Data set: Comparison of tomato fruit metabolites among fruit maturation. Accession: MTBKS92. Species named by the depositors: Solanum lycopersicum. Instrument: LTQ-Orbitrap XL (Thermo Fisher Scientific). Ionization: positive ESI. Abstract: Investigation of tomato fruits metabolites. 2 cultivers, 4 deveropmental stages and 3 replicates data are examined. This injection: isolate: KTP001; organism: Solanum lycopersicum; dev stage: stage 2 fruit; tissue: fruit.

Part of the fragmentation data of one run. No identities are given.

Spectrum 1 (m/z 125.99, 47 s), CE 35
84.72 / 100, 125.74 / 96

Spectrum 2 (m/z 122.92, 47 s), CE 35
122.69 / 100, 114.10 / 1, 99.95 / 1, 84.92 / 1

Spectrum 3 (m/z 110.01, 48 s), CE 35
109.79 / 100, 89.39 / 5, 65.81 / 3, 100.92 / 1, 91.92 / 1

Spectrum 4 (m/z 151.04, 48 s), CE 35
109.80 / 100, 150.90 / 4, 127.82 / 4, 130.39 / 3

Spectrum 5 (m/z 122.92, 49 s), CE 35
122.74 / 100, 104.89 / 1, 95.98 / 1, 81.89 / 1, 114.02 / 1

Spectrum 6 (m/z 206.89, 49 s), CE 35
122.86 / 100

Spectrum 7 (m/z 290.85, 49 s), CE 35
206.70 / 100

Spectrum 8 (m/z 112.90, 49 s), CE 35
112.66 / 100, 95.97 / 1, 84.02 / 1, 69.94 / 1, 70.92 / 1

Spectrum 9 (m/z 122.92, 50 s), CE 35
122.70 / 100, 113.56 / 1, 101.87 / 1, 104.99 / 1, 98.99 / 1, 99.98 / 1, 81.93 / 1, 96.87 / 1

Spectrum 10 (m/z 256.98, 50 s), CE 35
166.77 / 100, 196.82 / 14, 148.88 / 2, 136.77 / 2, 238.92 / 2

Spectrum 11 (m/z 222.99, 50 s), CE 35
222.79 / 100, 204.87 / 11

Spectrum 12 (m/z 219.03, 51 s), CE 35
186.96 / 100, 219.06 / 79, 189.11 / 70, 144.95 / 69, 89.04 / 21
